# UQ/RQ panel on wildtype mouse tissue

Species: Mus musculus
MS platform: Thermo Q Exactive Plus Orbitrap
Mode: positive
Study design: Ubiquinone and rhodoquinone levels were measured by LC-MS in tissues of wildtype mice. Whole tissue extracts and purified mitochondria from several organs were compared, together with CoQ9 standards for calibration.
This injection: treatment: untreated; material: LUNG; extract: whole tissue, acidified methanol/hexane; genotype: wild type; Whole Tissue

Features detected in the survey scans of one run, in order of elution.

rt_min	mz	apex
8.17	905.646	2.8e4
8.17	914.743	2.3e4
8.17	626.405	2.2e4
8.17	931.669	2.0e4
8.17	969.751	1.7e4
8.17	606.549	1.6e4
8.17	947.729	1.5e4
8.17	786.599	1.4e4
8.17	872.731	1.3e4
8.17	955.741	1.3e4
8.17	951.798	2.7e4
8.17	884.655	2.6e4
8.17	908.670	2.5e4
8.17	677.482	1.9e4
8.17	953.746	1.5e4
8.18	788.604	1.7e4
8.18	707.487	1.5e4
8.18	694.486	1.4e4
8.18	751.508	1.3e4
8.19	840.660	1.3e4
8.19	839.661	1.4e4
8.19	880.598	1.7e4
8.19	658.507	1.7e4
8.19	705.499	1.4e4
8.20	813.624	2.0e4
8.20	753.512	1.6e4
8.20	817.447	3.8e4
8.20	659.512	1.6e4
8.20	840.676	1.5e4
8.20	881.648	3.5e4
8.20	621.439	3.5e4
8.20	949.662	2.2e4
8.20	785.580	1.8e4
8.20	942.733	1.8e4
8.20	953.739	1.7e4
8.20	864.627	1.7e4
8.20	847.632	1.7e4
8.20	862.613	1.6e4
8.20	793.555	1.6e4
8.20	792.551	1.5e4
8.20	810.549	1.4e4
8.20	639.349	1.3e4
8.21	723.506	1.8e4
8.21	880.608	1.7e4
8.21	759.580	1.4e4
8.21	846.628	1.3e4
8.21	619.430	2.0e4
8.21	760.583	1.7e4
8.21	716.558	1.5e4
8.21	883.785	3.8e4
8.21	737.557	2.7e4
8.21	928.729	2.3e4
8.21	600.471	2.3e4
8.21	732.551	2.1e4
8.21	677.470	2.0e4
8.21	969.751	1.8e4
8.21	872.735	1.6e4
8.21	750.526	1.5e4
8.21	813.625	1.9e4
8.22	910.696	3.8e4
8.22	817.474	3.7e4
8.22	841.682	3.0e4
8.22	775.573	3.0e4
8.22	621.431	2.9e4
8.22	892.694	2.9e4
8.22	915.707	2.8e4
8.22	943.722	2.8e4
8.22	905.659	2.6e4
8.22	699.401	2.4e4
8.22	649.441	2.2e4
8.22	839.653	2.0e4
8.22	866.701	1.9e4
8.22	802.599	1.7e4
8.22	633.449	1.4e4
8.22	770.620	1.4e4
8.22	639.349	1.3e4
8.22	635.456	1.7e4
8.22	810.548	1.6e4
8.22	827.611	1.6e4
8.23	878.835	2.8e4
8.23	906.842	1.6e4
8.23	707.480	1.5e4
8.23	927.759	3.7e4
8.23	914.736	3.0e4
8.23	931.668	2.6e4
8.23	687.385	2.6e4
8.23	701.408	2.0e4
8.23	818.475	2.0e4
8.23	799.580	2.0e4
8.23	942.725	1.9e4
8.23	814.658	1.8e4
8.23	859.677	1.5e4
8.23	759.565	1.3e4
8.24	610.598	3.2e4
8.24	621.437	2.8e4
8.24	928.737	2.6e4
8.24	905.649	2.5e4
8.24	687.400	2.4e4
8.24	670.426	1.9e4
8.24	677.481	1.9e4
8.24	837.580	1.8e4
8.24	950.665	1.8e4
8.24	944.760	1.6e4
8.24	743.435	1.4e4
8.24	955.721	1.4e4
8.24	830.644	1.4e4
8.24	959.714	1.3e4
8.24	799.570	2.4e4
8.24	793.556	1.6e4
8.24	946.732	1.6e4
8.24	803.598	1.5e4
8.24	952.762	1.5e4
8.24	733.543	1.3e4
8.24	774.438	2.6e4
8.24	909.796	3.9e4
8.24	905.659	2.1e4
8.24	694.490	1.8e4
8.24	696.496	1.6e4
8.24	879.812	1.6e4
8.24	968.744	1.3e4
8.25	693.456	1.9e4
8.25	660.496	1.6e4
8.25	953.728	1.4e4
8.26	884.784	3.0e4
8.26	677.473	1.8e4
8.27	638.607	2.2e4
8.27	811.569	1.4e4
8.27	902.702	1.3e4
8.27	944.741	1.7e4
8.27	915.708	3.0e4
8.27	695.495	1.9e4
8.27	855.635	1.9e4
8.27	840.680	1.7e4
8.27	707.481	1.4e4
8.27	843.696	1.4e4
8.27	637.394	1.3e4
8.27	882.652	1.8e4
8.27	837.590	1.7e4
8.27	845.617	1.7e4
8.28	882.660	2.6e4
8.28	701.400	2.1e4
8.28	814.642	1.8e4
8.28	969.729	1.7e4
8.28	721.494	1.7e4
8.28	796.540	1.6e4
8.28	757.580	1.4e4
8.28	950.665	1.4e4
8.28	751.517	1.4e4
8.28	967.681	1.7e4
8.28	619.433	1.8e4
8.28	840.665	1.6e4
8.28	929.717	1.5e4
8.28	673.506	1.3e4
8.28	793.566	1.9e4
8.29	677.473	2.3e4
8.29	723.506	1.6e4
8.29	817.611	1.6e4
8.29	747.524	2.0e4
8.29	716.552	1.6e4
8.29	927.730	3.2e4
8.29	731.410	2.2e4
8.29	839.645	1.8e4
8.29	793.551	1.6e4
8.29	635.450	1.5e4
8.29	731.547	1.4e4
8.29	809.561	1.4e4
8.29	622.430	1.3e4
8.30	737.550	2.2e4
8.30	760.577	1.7e4
8.30	785.576	1.4e4
8.30	959.719	1.4e4
8.30	817.472	3.7e4
8.30	951.669	2.3e4
8.30	693.458	2.2e4
8.30	889.664	2.0e4
8.30	701.412	1.7e4
8.30	748.536	1.4e4
8.30	930.744	1.3e4
8.30	614.491	1.6e4
8.30	635.466	1.6e4
8.30	702.533	1.3e4
8.31	723.515	1.8e4
8.31	967.647	1.4e4
8.31	929.702	1.7e4
8.31	839.641	1.4e4
8.31	830.641	1.5e4
8.31	945.715	1.9e4
8.31	959.713	1.3e4
8.32	737.557	1.9e4
8.33	942.732	1.8e4
8.33	802.590	1.5e4
8.33	902.701	1.5e4
8.33	633.449	1.4e4
8.33	837.582	1.7e4
8.33	639.348	1.5e4
8.33	803.594	1.3e4
8.33	786.596	1.3e4
8.33	792.566	1.3e4
8.34	846.621	1.6e4
8.34	614.483	1.3e4
8.34	969.740	1.7e4
8.34	856.657	1.5e4
8.34	757.456	1.4e4
8.34	889.649	2.0e4
8.34	770.619	1.4e4
8.35	737.550	2.2e4
8.35	695.487	1.5e4
8.35	879.598	2.9e4
8.35	941.733	2.9e4
8.35	887.708	2.7e4
8.35	799.576	2.0e4
8.35	619.426	1.9e4
8.35	731.546	1.9e4
8.35	753.504	1.7e4
8.35	840.672	1.7e4
8.35	843.682	1.6e4
8.35	906.656	1.4e4
8.35	710.513	1.3e4
8.35	865.681	2.4e4
8.35	677.479	2.3e4
8.35	836.574	2.1e4
8.35	872.741	1.8e4
8.35	660.496	1.5e4
8.35	817.447	3.5e4
8.35	884.659	3.5e4
8.35	915.710	3.1e4
8.35	924.775	3.0e4
8.35	858.670	2.6e4
8.35	889.665	2.6e4
8.35	951.668	2.5e4
8.35	949.661	2.1e4
8.35	945.729	2.1e4
8.35	887.717	1.9e4
8.35	944.716	1.9e4
8.35	967.676	1.9e4
8.35	793.553	1.8e4
8.35	829.618	1.6e4
8.35	785.583	1.6e4
8.35	748.545	1.4e4
8.35	750.516	1.4e4
8.35	993.671	1.4e4
8.35	890.644	1.4e4
8.35	705.510	1.3e4
8.35	815.641	1.3e4
8.36	927.712	2.6e4
8.36	707.477	1.7e4
8.36	792.548	1.6e4
8.36	839.645	1.6e4
8.36	902.694	1.6e4
8.36	767.530	1.5e4
8.36	743.434	1.4e4
8.36	673.491	1.4e4
8.36	716.553	1.8e4
8.36	658.514	1.6e4
8.37	817.473	3.4e4
8.37	723.506	1.7e4
8.37	801.597	2.2e4
8.37	694.484	1.3e4
8.37	926.758	1.9e4
8.37	730.560	1.4e4
8.38	699.399	2.0e4
8.38	953.721	1.9e4
8.38	811.578	1.7e4
8.38	747.531	1.6e4
8.38	837.573	1.5e4
8.38	757.590	1.5e4
8.38	943.727	2.4e4
8.38	731.421	1.7e4
8.38	675.497	1.5e4
8.38	802.593	1.4e4
8.38	847.638	1.3e4
8.38	751.521	1.3e4
8.38	727.470	1.6e4
8.38	907.261	1.4e4
8.39	737.550	2.7e4
8.39	614.490	1.6e4
8.39	969.723	1.5e4
8.39	840.669	1.5e4
8.39	799.566	1.4e4
8.39	759.569	1.3e4
8.39	901.718	1.4e4
8.40	813.628	1.5e4
8.40	681.487	2.5e4
8.40	748.536	1.8e4
8.40	747.520	1.5e4
8.40	796.530	1.4e4
8.41	827.615	1.4e4
8.41	839.657	1.7e4
8.41	842.678	1.6e4
8.41	793.565	1.5e4
8.41	925.754	3.3e4
8.41	940.748	2.4e4
8.41	677.474	2.3e4
8.41	951.685	2.3e4
8.41	967.672	1.7e4
8.41	792.568	1.6e4
8.42	887.697	2.2e4
8.42	619.431	1.9e4
8.42	889.666	1.8e4
8.42	861.489	1.4e4
8.42	707.480	1.3e4
8.43	905.643	3.1e4
8.43	818.448	1.8e4
8.43	955.722	1.4e4
8.43	621.434	3.4e4
8.43	814.647	2.2e4
8.43	747.520	1.9e4
8.43	813.616	1.6e4
8.43	900.769	1.5e4
8.43	810.544	1.4e4
8.43	731.425	1.4e4
8.43	817.471	3.6e4
8.43	887.710	2.9e4
8.43	649.439	2.8e4
8.43	882.659	2.6e4
8.43	640.591	2.1e4
8.43	799.579	2.1e4
8.43	747.532	2.1e4
8.43	926.762	2.0e4
8.43	837.587	1.8e4
8.43	792.553	1.7e4
8.43	817.594	1.6e4
8.43	902.694	1.5e4
8.43	855.634	1.5e4
8.43	770.616	1.5e4
8.43	944.717	1.5e4
8.43	710.514	1.4e4
8.43	611.604	1.3e4
8.43	890.643	1.3e4
8.43	785.568	1.3e4
8.43	941.725	2.3e4
8.43	658.511	2.0e4
8.43	811.569	1.9e4
8.45	635.466	1.8e4
8.45	839.663	1.4e4
8.45	610.609	2.4e4
8.45	810.567	1.5e4
8.45	925.768	2.6e4
8.45	951.672	2.1e4
8.45	619.432	2.0e4
8.45	669.621	1.6e4
8.45	942.715	1.4e4
8.45	967.667	1.4e4
8.45	889.653	1.8e4
8.45	836.584	1.7e4
8.45	799.570	1.6e4
8.45	731.411	1.5e4
8.45	929.716	1.5e4
8.45	837.574	1.5e4
8.45	787.598	1.4e4
8.45	702.538	1.3e4
8.46	950.651	1.3e4
8.46	747.527	1.7e4
8.46	830.638	1.3e4
8.47	737.554	2.3e4
8.47	727.462	1.5e4
8.47	810.549	1.5e4
8.47	614.489	1.7e4
8.47	872.729	1.5e4
8.47	906.864	1.4e4
8.48	943.719	2.4e4
8.48	865.683	2.4e4
8.48	845.617	1.8e4
8.48	687.401	1.7e4
8.48	792.568	1.5e4
8.48	785.580	1.4e4
8.48	879.600	2.8e4
8.48	621.441	2.7e4
8.48	924.784	2.2e4
8.48	929.701	1.9e4
8.48	889.650	1.9e4
8.48	731.408	1.5e4
8.48	840.678	1.5e4
8.48	637.395	1.3e4
8.48	649.441	2.4e4
8.48	927.721	1.9e4
8.49	949.657	1.6e4
8.49	810.563	1.5e4
8.49	847.623	1.4e4
8.50	774.448	3.9e4
8.50	934.698	3.5e4
8.50	621.431	3.1e4
8.50	927.708	3.1e4
8.50	941.729	2.8e4
8.50	699.401	2.6e4
8.50	953.718	2.5e4
8.50	731.423	2.4e4
8.50	880.602	2.2e4
8.50	802.597	2.1e4
8.50	945.730	2.0e4
8.50	701.399	2.0e4
8.50	792.552	2.0e4
8.50	677.469	1.9e4
8.50	619.429	1.9e4
8.50	815.659	1.8e4
8.50	827.606	1.5e4
8.50	730.557	1.5e4
8.50	954.733	1.5e4
8.50	787.452	1.4e4
8.50	947.730	1.3e4
